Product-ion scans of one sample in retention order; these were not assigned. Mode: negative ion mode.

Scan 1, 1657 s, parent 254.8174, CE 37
[
72.105 = 5%
126.905 = 100%
254.818 = 11%
]

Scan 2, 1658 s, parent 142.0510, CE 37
[
65.397 = 82%
95.610 = 73%
103.881 = 100%
111.904 = 86%
]

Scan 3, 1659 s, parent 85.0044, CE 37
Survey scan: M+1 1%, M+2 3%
[
57.993 = 8%
65.883 = 1%
72.761 = 1%
85.004 = 100%
]

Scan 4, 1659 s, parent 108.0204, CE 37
[
50.408 = 21%
62.654 = 22%
74.807 = 19%
84.426 = 20%
90.010 = 100%
106.157 = 20%
108.020 = 29%
]

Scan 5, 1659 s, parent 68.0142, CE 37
[
50.003 = 93%
68.014 = 100%
]

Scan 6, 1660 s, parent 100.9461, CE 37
[
71.098 = 1%
84.951 = 4%
100.946 = 100%
]

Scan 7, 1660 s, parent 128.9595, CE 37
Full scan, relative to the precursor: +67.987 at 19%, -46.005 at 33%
[
58.247 = 94%
59.443 = 90%
74.641 = 100%
80.312 = 87%
]

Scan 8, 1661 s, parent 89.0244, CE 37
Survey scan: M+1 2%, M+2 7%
[
62.168 = 7%
67.795 = 6%
70.641 = 6%
72.573 = 7%
73.715 = 6%
89.025 = 100%
]

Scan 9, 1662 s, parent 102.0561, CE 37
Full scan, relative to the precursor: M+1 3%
[
64.002 = 22%
102.056 = 100%
]

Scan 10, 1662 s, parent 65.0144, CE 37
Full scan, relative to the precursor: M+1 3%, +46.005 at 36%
[
64.007 = 6%
65.014 = 100%
]

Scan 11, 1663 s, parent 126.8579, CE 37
[
126.905 = 100%
]

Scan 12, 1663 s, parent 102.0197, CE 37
[
51.272 = 84%
64.557 = 88%
87.027 = 99%
99.862 = 100%
]

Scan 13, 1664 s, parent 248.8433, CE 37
[
98.949 = 100%
126.905 = 11%
248.843 = 15%
]

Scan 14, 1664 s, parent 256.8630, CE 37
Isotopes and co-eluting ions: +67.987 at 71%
[
72.353 = 4%
126.905 = 100%
]

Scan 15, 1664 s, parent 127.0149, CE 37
[
126.905 = 100%
127.052 = 1%
]

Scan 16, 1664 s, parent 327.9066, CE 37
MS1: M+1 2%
[
126.905 = 100%
]

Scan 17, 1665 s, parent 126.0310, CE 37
[
64.772 = 41%
69.715 = 39%
84.199 = 42%
94.473 = 42%
95.118 = 46%
102.160 = 42%
126.031 = 100%
]

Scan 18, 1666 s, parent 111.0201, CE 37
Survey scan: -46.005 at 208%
[
64.702 = 100%
73.708 = 91%
84.660 = 82%
98.035 = 90%
111.020 = 96%
]

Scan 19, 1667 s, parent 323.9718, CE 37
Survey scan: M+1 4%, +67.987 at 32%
[
56.342 = 3%
66.334 = 3%
69.459 = 3%
76.133 = 4%
77.139 = 3%
78.350 = 3%
93.913 = 4%
102.056 = 5%
113.383 = 3%
126.905 = 100%
]

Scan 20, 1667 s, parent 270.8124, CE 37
[
126.905 = 100%
]

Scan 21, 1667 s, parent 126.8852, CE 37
[
126.905 = 100%
]

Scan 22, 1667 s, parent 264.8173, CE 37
[
98.949 = 100%
126.905 = 63%
221.980 = 8%
264.816 = 10%
]

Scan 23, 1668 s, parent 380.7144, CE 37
[
126.905 = 100%
380.715 = 16%
]

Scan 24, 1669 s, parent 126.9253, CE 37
[
126.905 = 100%
127.051 = 1%
]

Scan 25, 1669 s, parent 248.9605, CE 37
[
98.949 = 100%
126.905 = 13%
]

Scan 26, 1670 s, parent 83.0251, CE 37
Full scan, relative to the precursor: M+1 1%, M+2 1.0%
[
67.456 = 3%
68.281 = 3%
70.765 = 3%
83.025 = 100%
]

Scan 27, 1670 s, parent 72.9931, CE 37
[
64.026 = 27%
72.993 = 100%
]

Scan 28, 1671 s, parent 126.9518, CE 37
[
126.905 = 100%
127.050 = 1%
]

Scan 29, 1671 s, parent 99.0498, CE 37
[
82.954 = 100%
99.048 = 18%
]

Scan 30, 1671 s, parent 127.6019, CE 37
[
52.191 = 92%
60.898 = 89%
125.319 = 100%
]

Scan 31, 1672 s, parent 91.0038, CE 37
[
60.238 = 25%
61.050 = 26%
61.106 = 20%
62.819 = 25%
71.699 = 100%
73.448 = 22%
]

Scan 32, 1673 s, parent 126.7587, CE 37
[
126.905 = 100%
127.049 = 1%
]

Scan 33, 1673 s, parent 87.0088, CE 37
[
55.172 = 100%
77.144 = 87%
85.126 = 80%
]

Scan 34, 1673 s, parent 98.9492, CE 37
[
82.954 = 4%
98.949 = 100%
]

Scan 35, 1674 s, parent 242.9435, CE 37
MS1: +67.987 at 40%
[
71.889 = 6%
71.893 = 5%
118.966 = 6%
128.998 = 4%
129.007 = 3%
146.961 = 47%
174.956 = 100%
]

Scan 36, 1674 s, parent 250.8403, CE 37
[
100.946 = 100%
126.905 = 11%
250.841 = 15%
]

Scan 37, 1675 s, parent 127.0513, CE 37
[
126.905 = 100%
]

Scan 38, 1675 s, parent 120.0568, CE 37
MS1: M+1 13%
[
51.969 = 10%
105.033 = 13%
120.057 = 100%
]

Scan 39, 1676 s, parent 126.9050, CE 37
[
126.905 = 100%
127.049 = 1%
]

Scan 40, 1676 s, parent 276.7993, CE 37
[
126.905 = 100%
276.799 = 91%
]

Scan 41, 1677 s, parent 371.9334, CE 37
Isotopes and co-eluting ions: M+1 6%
[
126.905 = 100%
]

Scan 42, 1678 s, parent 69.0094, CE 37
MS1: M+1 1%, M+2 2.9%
[
59.803 = 4%
69.009 = 100%
]

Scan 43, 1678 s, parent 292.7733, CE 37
[
126.905 = 100%
292.773 = 26%
]

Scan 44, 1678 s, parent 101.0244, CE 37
[
84.951 = 100%
]

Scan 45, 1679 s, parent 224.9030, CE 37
[
126.905 = 100%
]

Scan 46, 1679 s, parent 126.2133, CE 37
[
76.855 = 21%
78.945 = 23%
83.753 = 22%
106.300 = 23%
126.217 = 100%
]

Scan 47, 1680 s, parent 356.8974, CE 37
[
58.268 = 4%
67.159 = 4%
116.227 = 4%
126.905 = 100%
]

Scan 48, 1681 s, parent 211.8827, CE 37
[
126.905 = 100%
211.882 = 3%
]

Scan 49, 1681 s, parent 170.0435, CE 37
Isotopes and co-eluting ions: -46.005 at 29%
[
52.953 = 6%
63.038 = 6%
80.906 = 6%
102.056 = 100%
111.882 = 6%
124.069 = 6%
133.057 = 6%
]

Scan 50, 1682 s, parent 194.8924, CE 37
[
126.905 = 100%
194.893 = 3%
]

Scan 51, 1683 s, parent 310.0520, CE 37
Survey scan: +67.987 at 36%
[
72.963 = 25%
80.002 = 23%
82.883 = 26%
102.056 = 100%
174.077 = 54%
241.751 = 25%
]

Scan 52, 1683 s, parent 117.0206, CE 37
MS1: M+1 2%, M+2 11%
[
58.916 = 8%
73.030 = 90%
85.963 = 7%
90.010 = 13%
117.021 = 100%
]

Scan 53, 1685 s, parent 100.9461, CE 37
[
71.095 = 1%
84.951 = 3%
100.946 = 100%
]

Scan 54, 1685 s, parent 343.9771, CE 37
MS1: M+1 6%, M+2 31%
[
98.949 = 100%
126.905 = 14%
148.105 = 7%
]

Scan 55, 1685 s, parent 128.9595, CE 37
[
51.985 = 85%
66.494 = 100%
81.916 = 84%
]

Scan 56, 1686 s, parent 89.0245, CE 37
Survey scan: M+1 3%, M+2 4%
[
57.182 = 5%
72.552 = 8%
80.494 = 6%
89.024 = 100%
]

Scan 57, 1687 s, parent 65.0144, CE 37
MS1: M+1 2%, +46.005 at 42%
[
55.071 = 1%
65.015 = 100%
]

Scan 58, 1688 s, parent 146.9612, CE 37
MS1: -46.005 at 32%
[
71.087 = 100%
72.073 = 13%
75.029 = 12%
142.062 = 13%
]

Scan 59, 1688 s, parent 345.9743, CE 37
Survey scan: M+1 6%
[
100.946 = 100%
118.109 = 60%
247.772 = 60%
345.973 = 66%
]

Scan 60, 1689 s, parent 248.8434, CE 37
[
98.949 = 100%
126.905 = 11%
248.843 = 17%
]

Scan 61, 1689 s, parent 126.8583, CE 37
[
126.905 = 100%
]

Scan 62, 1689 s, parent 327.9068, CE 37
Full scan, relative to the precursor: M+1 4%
[
126.905 = 100%
]

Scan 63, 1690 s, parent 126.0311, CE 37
[
59.565 = 42%
60.763 = 44%
77.576 = 51%
77.902 = 41%
81.890 = 37%
126.031 = 100%
]

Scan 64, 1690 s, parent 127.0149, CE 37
[
126.905 = 100%
127.052 = 1%
]

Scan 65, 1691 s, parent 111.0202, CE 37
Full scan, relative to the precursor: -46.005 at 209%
[
51.672 = 100%
53.836 = 68%
56.547 = 66%
66.601 = 72%
99.970 = 72%
105.844 = 79%
]

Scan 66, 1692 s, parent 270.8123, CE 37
[
126.905 = 100%
]

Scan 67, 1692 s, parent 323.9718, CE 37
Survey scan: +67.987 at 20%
[
72.105 = 5%
84.954 = 4%
86.043 = 3%
126.905 = 100%
209.859 = 5%
251.949 = 8%
]

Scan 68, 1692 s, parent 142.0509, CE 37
[
54.797 = 88%
61.245 = 89%
62.112 = 79%
65.827 = 91%
86.990 = 80%
90.250 = 84%
96.671 = 100%
113.830 = 98%
]

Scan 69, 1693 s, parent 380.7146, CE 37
[
126.905 = 100%
380.715 = 10%
]

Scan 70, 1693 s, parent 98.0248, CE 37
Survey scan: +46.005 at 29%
[
51.647 = 97%
61.891 = 85%
68.821 = 96%
73.472 = 100%
]

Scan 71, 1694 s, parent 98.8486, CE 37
[
82.954 = 100%
]

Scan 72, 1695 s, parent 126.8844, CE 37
[
126.905 = 100%
]

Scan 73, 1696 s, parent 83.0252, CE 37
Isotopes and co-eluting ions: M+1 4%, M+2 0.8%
[
69.098 = 3%
83.025 = 100%
]

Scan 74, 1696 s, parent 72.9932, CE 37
[
53.872 = 46%
57.018 = 37%
57.677 = 42%
72.993 = 100%
]

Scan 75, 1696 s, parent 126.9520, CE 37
[
126.905 = 100%
]

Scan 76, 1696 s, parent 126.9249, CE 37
[
126.905 = 100%
127.048 = 1%
]

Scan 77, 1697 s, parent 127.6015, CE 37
[
63.992 = 100%
117.028 = 77%
]

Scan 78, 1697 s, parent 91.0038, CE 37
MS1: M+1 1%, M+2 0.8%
[
63.786 = 52%
68.144 = 55%
68.201 = 52%
72.359 = 100%
]

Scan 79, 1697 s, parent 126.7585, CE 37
[
126.905 = 100%
]

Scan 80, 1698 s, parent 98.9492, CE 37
[
82.954 = 5%
98.949 = 100%
]

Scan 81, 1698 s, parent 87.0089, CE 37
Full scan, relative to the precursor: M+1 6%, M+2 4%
[
62.050 = 22%
71.643 = 100%
75.208 = 24%
75.655 = 26%
]

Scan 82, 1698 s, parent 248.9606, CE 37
[
98.949 = 100%
126.905 = 11%
]

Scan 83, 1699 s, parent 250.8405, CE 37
[
100.946 = 100%
126.905 = 10%
250.841 = 18%
]

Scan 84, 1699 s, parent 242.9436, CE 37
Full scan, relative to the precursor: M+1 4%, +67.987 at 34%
[
73.075 = 5%
118.966 = 16%
146.961 = 53%
174.956 = 100%
239.035 = 4%
]

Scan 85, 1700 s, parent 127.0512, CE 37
[
126.905 = 100%
]

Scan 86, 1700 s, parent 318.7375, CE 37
[
100.022 = 2%
126.905 = 20%
133.944 = 2%
318.738 = 100%
]

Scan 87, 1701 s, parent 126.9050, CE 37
[
126.905 = 100%
]

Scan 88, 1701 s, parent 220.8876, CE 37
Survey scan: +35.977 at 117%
[
98.949 = 100%
132.483 = 4%
139.792 = 4%
141.988 = 4%
186.739 = 4%
195.714 = 4%
]

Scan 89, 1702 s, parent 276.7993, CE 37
[
126.905 = 100%
276.800 = 69%
]

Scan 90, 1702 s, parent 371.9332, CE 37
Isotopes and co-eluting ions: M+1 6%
[
126.905 = 100%
]

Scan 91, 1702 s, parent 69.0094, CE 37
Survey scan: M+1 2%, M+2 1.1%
[
51.036 = 4%
52.653 = 4%
56.342 = 4%
62.112 = 4%
63.040 = 4%
64.667 = 4%
66.921 = 4%
66.926 = 4%
69.009 = 100%
]

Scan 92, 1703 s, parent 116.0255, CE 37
[
70.758 = 58%
72.498 = 10%
82.451 = 9%
89.015 = 69%
116.026 = 100%
]

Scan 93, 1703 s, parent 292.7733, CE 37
[
126.905 = 100%
292.773 = 42%
]

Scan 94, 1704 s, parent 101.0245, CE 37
[
84.951 = 100%
]

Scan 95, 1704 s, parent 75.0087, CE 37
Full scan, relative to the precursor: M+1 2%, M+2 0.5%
[
72.993 = 5%
75.009 = 100%
]

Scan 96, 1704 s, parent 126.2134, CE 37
[
92.102 = 20%
93.806 = 26%
121.350 = 26%
122.150 = 23%
126.211 = 100%
]

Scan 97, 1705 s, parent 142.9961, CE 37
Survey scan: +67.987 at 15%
[
71.983 = 21%
75.009 = 100%
83.923 = 9%
116.026 = 16%
]

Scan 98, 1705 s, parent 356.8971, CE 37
[
52.509 = 4%
69.644 = 6%
126.905 = 100%
138.670 = 5%
195.712 = 5%
236.880 = 5%
286.326 = 5%
]

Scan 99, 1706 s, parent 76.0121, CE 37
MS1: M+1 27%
[
67.285 = 12%
72.358 = 21%
76.012 = 100%
]

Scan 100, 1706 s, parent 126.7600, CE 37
[
126.905 = 100%
]

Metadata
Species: Mus musculus
Mass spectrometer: Thermo Q Exactive Plus Orbitrap
Preparation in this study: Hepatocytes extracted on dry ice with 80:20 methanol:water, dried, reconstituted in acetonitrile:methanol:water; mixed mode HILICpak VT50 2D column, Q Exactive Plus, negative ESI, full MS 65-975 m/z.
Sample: material: primary hepatocytes; treatment: 5 mM glutamine resupply after glutamine-free medium; time: 60 min after glutamine; genotype: GLS2 knockout; chromatography: Other; HILICpak VT50 2D column (150 mm x 2.0 mm, 5 µm particle size, Shodex, Japan)
Project: GLS2KO vs WT mouse hepatocytes
Repository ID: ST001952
